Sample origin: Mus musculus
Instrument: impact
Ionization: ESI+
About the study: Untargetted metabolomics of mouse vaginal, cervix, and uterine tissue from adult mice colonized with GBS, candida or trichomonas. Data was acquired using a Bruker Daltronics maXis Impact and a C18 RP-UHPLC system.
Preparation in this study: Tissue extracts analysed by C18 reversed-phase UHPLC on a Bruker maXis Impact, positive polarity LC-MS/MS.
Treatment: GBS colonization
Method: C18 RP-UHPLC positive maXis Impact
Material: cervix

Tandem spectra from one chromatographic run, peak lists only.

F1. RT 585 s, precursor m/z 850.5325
mz         height
782.5443   100
783.5477   55
146.9782   37
723.4722   36
599.4859   20
724.4721   15
784.5541   15
184.0689   10
577.5024   10
600.4846   6
86.0941    5

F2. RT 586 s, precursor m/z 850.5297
mz         height
782.5447   100
783.5491   42
146.9777   30
723.4746   28
599.4866   18
784.5514   12
724.4763   12
184.0695   10
577.5023   8
600.4840   7
725.4785   5
578.5052   4

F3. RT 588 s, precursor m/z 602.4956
mz         height
602.4960   100
584.4906   1
600.0512   1

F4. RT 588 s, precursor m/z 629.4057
mz         height
629.4055   100
283.2578   19
626.5516   13
627.5603   8
226.9437   7
342.2939   7
627.4995   7
492.2742   6
492.3036   6
311.2922   6
158.9608   5
255.2286   5

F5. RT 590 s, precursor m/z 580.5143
mz         height
264.2620   100
265.2657   21
164.9160   19
282.2724   16
252.2632   15
142.9360   7
562.5115   6
544.4952   5
253.2654   5
563.5059   4

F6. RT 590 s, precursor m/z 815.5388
mz         height
184.0691   100
815.5389   16
185.0724   7
812.5936   6

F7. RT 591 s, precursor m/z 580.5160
mz         height
264.2619   100
265.2653   23
252.2617   20
282.2716   18
164.9174   18
562.5031   9
577.4852   8
578.4913   5
283.2756   5
544.4979   4
253.2644   4
142.9348   4

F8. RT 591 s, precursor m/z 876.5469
mz         height
808.5623   100
809.5657   50
749.4900   36
146.9779   29
625.5000   20
750.4926   17
810.5693   14
626.4995   10
603.5141   7
602.4946   5
604.5209   5
86.0937    4
751.4956   4

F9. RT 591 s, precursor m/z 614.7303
mz         height
614.7311   100
362.8141   8

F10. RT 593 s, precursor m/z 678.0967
mz         height
311.2881   100
678.0986   88
675.4998   29
297.2719   26
676.4150   24
283.2592   21
674.4840   21
675.4064   18
676.5029   15
675.9239   8
312.2896   7

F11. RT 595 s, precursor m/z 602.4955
mz         height
602.4959   100
600.3860   58
600.0517   51
600.7238   37
600.4639   5
129.9857   4
352.8294   4
226.9468   4

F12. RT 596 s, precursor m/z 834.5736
mz         height
146.9786   100
834.5771   84
651.5149   63
775.5056   48
652.5211   32
184.0686   28
776.5099   28
832.5609   23
776.5710   20
649.5024   17
652.5855   16
86.0948    16
629.5350   15
773.4892   13
207.9929   13
650.5052   10
650.5687   10
653.5253   9

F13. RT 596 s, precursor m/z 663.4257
mz         height
663.4247   100
311.2864   23
457.3513   22
661.4400   15
252.8684   9
226.9461   8
660.4045   8
158.9605   8
458.3604   6
354.3235   6

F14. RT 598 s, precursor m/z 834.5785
mz         height
834.5779   100
146.9783   99
651.5186   69
775.5028   55
652.5192   33
184.0689   31
776.5082   30
776.5711   28
629.5359   23
832.5636   22
649.4994   20
652.5779   18
773.4919   18
86.0945    14
777.5736   12
207.9928   12
653.5307   11
650.5045   11

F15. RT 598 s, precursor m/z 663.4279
mz         height
663.4263   100
311.2866   19
226.9453   12
457.3596   11
283.2583   10
354.3290   8
660.4073   6

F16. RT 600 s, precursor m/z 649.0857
mz         height
649.0850   100
164.9165   68
232.9014   19
142.9354   13
416.8804   7
311.2844   6
647.4165   6
518.3145   6
226.9457   6

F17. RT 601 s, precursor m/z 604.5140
mz         height
604.5129   100
601.5133   22
602.5052   15
536.3222   7
265.9565   7
601.4426   4
129.9860   4
197.9721   4
469.3104   4
557.4896   3

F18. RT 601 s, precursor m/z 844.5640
mz         height
844.5630   100
184.0690   11
782.5530   11
785.5299   7
146.9782   7
842.5811   6
656.5569   5
226.9470   5
655.5468   4
723.4822   4
783.5067   4
808.5599   3
300.8909   3
786.5281   3
86.0950    3
820.1993   3
787.5389   3
599.4802   3

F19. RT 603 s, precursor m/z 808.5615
mz         height
808.5624   100
146.9786   89
184.0694   67
625.5001   64
749.4899   58
750.4933   31
626.5046   28
603.5206   28
604.5238   14
86.0944    10
751.4969   9
627.5109   8
164.9894   7
805.1744   4
605.5267   4

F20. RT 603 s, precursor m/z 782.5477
mz         height
184.0692   100
146.9788   24
782.5469   21
723.4763   15
599.4857   12
724.4785   7
577.5038   7
600.4904   5

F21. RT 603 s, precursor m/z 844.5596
mz         height
844.5615   100
782.5472   9
184.0683   8
146.9781   7
434.3886   7
226.9464   5
785.5187   4
723.4773   4
783.5079   3
786.5303   3
656.5543   3
599.4926   3
842.5790   3
158.9599   3
655.5446   2
435.3868   2
784.5236   2
661.5494   2

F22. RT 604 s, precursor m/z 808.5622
mz         height
808.5616   100
146.9783   96
184.0690   71
749.4898   63
625.5007   62
750.4944   31
626.5034   28
603.5187   27
604.5229   12
86.0946    12
751.4988   8
627.5115   7
164.9891   7
465.2268   4
605.5298   4

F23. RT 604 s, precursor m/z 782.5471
mz         height
184.0694   100
782.5460   23
146.9783   23
599.4865   14
723.4756   14
577.5037   9
724.4784   7
600.4896   6

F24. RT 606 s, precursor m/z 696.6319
mz         height
311.2874   100
696.6334   22
312.2899   21

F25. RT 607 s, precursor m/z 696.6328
mz         height
311.2871   100
312.2908   22
696.6323   21

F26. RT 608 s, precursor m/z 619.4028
mz         height
616.5114   100
619.4019   75
617.5170   45
539.9893   42
557.9991   20
477.9746   12
164.9166   12
393.9617   9
455.9745   7
413.9697   6
415.9637   6
158.9609   6
353.9500   6

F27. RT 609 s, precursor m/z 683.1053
mz         height
311.2882   100
683.1072   72
297.2721   50
283.2563   41
312.2899   28
681.4702   13
298.2735   9
398.3523   8
617.4714   8
679.4574   6
679.4225   6
284.2619   5

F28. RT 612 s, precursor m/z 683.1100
mz         height
311.2885   100
683.1107   64
297.2710   53
312.2896   24
283.2593   22
298.2781   12
398.3587   8
311.2538   8
680.4435   7
679.4382   6

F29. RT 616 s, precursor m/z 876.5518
mz         height
808.5634   100
874.0836   82
873.5844   77
874.5900   45
809.5655   44
749.4907   33
146.9787   28
625.5018   23
810.5676   18
750.4941   15
808.4799   11
809.4719   8
603.5192   7
626.5035   7
751.5003   5
808.3736   4

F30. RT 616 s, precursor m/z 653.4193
mz         height
653.4217   100
226.9454   23
283.2592   14
158.9662   12
311.2861   9
632.6147   6
398.3505   6

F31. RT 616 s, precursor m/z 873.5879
mz         height
808.5648   100
873.5831   75
809.5660   33
749.4924   33
146.9788   22
625.5038   16
808.4581   11
810.5661   8
603.5157   8
226.9473   8
750.4955   8
626.5056   7

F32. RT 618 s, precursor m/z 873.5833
mz         height
808.5636   100
873.5840   84
809.5648   36
749.4927   33
146.9777   24
625.5027   22
808.4695   14
750.4943   12
603.5196   8
810.5731   8
626.5019   6
226.9485   6
86.0956    5
809.4823   5

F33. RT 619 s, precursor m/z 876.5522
mz         height
808.5644   100
873.5850   90
874.0865   87
809.5671   55
874.5895   52
749.4899   33
146.9789   30
625.5043   22
750.4897   19
810.5721   16
808.4739   14
626.5060   10
603.5233   9
751.4999   7
226.9455   7
809.4807   7
811.5786   4
283.2590   4

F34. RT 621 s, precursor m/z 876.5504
mz         height
808.5640   100
873.5841   52
874.0851   52
809.5662   49
749.4935   33
146.9792   31
874.5873   28
625.4995   19
810.5762   16
750.4955   13
808.4724   13
603.5217   10
626.5128   8
226.9480   6
283.2574   6
809.4778   4

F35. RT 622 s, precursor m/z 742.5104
mz         height
283.2567   100
742.5095   74
184.0699   41
311.2868   35
340.3135   33
255.2269   33
284.2606   23
312.2846   21
605.5338   18
368.3447   14
618.5324   9
256.2298   8
341.3166   8
380.3025   6
313.2875   6
682.4698   5
536.3208   5
265.9577   5

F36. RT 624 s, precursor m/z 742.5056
mz         height
283.2577   100
742.5092   87
184.0700   43
340.3131   39
255.2271   34
311.2887   32
284.2605   24
312.2856   19
605.5377   13
368.3472   13
341.3185   10
536.3275   9
618.5289   9
256.2298   8
380.3069   8
265.9567   6
606.5384   5
226.9457   5

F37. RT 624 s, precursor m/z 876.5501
mz         height
808.5630   100
809.5692   44
742.5107   33
749.4922   31
625.5035   22
146.9793   22
750.4953   18
873.5782   17
283.2572   16
810.5727   16
874.0875   15
743.5155   14
808.4739   13
874.5827   12
626.5073   9
809.4684   8
604.5245   6
603.5174   6

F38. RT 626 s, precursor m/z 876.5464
mz         height
808.5660   100
809.5689   63
749.4941   42
146.9787   30
625.5027   25
750.4965   23
808.4691   17
810.5707   15
626.5059   12
742.5139   11
283.2574   10
873.5936   9
874.0850   9
874.5827   8
751.5001   7
809.4925   7
743.5192   7
603.5167   6

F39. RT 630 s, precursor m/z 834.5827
mz         height
184.0701   100
146.9790   55
834.5807   47
651.5195   33
775.5079   26
652.5237   14
776.5098   13
629.5428   12
207.9941   12
832.5666   9
649.5029   8
185.0728   8
773.4972   7
831.5583   6
653.5313   5
652.5862   5
776.5764   5
630.5447   5

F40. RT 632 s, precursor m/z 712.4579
mz         height
576.4854   100
577.4876   37
311.2911   26
710.6503   9
578.4932   9
312.2885   7

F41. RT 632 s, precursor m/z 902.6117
mz         height
902.6108   100
834.5826   16
835.5845   10
834.4890   9
835.6516   7
775.5193   5
576.4825   4
226.9473   4
836.5889   3
776.5791   3
216.9164   3
651.5176   3
899.6488   3
286.9828   2

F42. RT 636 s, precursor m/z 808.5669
mz         height
808.5657   100
146.9792   84
184.0699   66
625.5038   59
749.4942   52
603.5218   28
750.4974   25
626.5088   24
604.5271   11
86.0947    11
751.5029   9
627.5113   8
164.9902   7
806.5610   5
671.4865   4

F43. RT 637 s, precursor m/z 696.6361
mz         height
311.2885   100
696.6364   28
312.2917   23

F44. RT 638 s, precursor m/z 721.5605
mz         height
397.2659   100
721.5618   93
398.2683   28
226.9484   18
347.2891   9
184.0704   7
311.2934   6
399.2660   5
339.3178   4

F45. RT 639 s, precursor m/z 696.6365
mz         height
311.2892   100
696.6354   29
312.2917   23

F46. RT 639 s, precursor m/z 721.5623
mz         height
721.5641   100
397.2672   96
398.2692   26
226.9475   16
184.0725   13
347.2868   10
399.2703   7
685.4270   5
243.9333   5
311.2879   5
339.3192   5
158.9620   5

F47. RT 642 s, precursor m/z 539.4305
mz         height
539.4306   100
129.9853   35
536.3284   16
265.9588   15
158.9623   15
197.9702   14
536.5978   12
537.6064   11
537.3294   11
226.9501   7
90.9790    4
537.2460   4

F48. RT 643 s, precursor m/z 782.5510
mz         height
184.0709   100
782.5530   16
146.9792   14
723.4810   11
599.4891   9
577.5081   6
724.4919   5
600.4938   5

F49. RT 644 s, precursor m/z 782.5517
mz         height
184.0704   100
146.9795   18
782.5505   15
599.4893   10
723.4807   8
577.5054   7

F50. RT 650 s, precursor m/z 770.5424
mz         height
283.2590   100
311.2895   91
770.5437   87
340.3159   35
368.3468   35
312.2935   22
226.9485   21
284.2621   19
369.3524   11
646.5649   8
341.3197   8
380.3073   8
184.0709   7
408.3388   7
647.5670   4
362.9210   4

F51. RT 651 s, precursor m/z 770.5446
mz         height
283.2585   100
311.2896   92
770.5430   92
368.3463   40
340.3166   37
312.2926   25
226.9480   23
284.2628   20
646.5626   11
341.3192   10
369.3523   10
380.3088   9
408.3380   8
184.0707   8
362.9203   6
158.9616   6
164.0056   5
381.3114   5

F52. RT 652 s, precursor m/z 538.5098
mz         height
264.2646   100
265.2682   17
282.2744   15
252.2636   10
129.9855   7

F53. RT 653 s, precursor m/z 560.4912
mz         height
560.4929   100
264.2649   22
158.9616   5
226.9498   4
218.9145   3
252.2611   2
308.8957   2
282.2743   2

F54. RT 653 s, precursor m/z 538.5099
mz         height
264.2638   100
265.2675   22
282.2756   20
252.2649   18
129.9860   10
158.9631   6
536.6061   5
536.3281   5
283.2774   5
520.4949   4
226.9470   4

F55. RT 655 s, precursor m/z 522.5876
mz         height
522.5880   100
264.2657   11
520.3323   10
265.2654   3
270.3138   2
282.2742   2
252.2652   1
520.5690   1
158.9595   1
271.3134   1
270.2866   1
253.2664   1

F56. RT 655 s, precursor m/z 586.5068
mz         height
586.5063   100
520.3353   18
226.9475   10
158.9620   8
90.9745    5
243.9372   3
521.3364   3
107.9632   3
511.3736   3
175.9565   2

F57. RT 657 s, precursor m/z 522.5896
mz         height
522.5883   100
520.3344   12
264.2647   9
270.3093   3
265.2671   3
282.2774   1
520.5746   1
252.2622   1
85.0995    1
90.9787    1
216.9177   1
271.3147   1
184.8872   1

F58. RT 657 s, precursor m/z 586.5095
mz         height
586.5098   100
520.3318   27
158.9632   19
226.9470   17
243.9402   7
521.3334   7
216.9175   4
90.9736    3
522.3329   3

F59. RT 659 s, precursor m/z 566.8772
mz         height
264.2646   100
226.9480   68
158.9625   37
265.2674   23
282.2764   18
90.9756    13
252.2650   12
546.5183   5

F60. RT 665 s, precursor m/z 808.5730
mz         height
146.9799   100
808.5710   90
184.0711   75
625.5062   56
749.4992   51
626.5087   29
750.5011   28
603.5249   23
226.9494   18
265.9598   16
86.0953    14
604.5280   12
627.5247   8
164.9912   8
207.9962   8
158.9640   7
751.5107   6
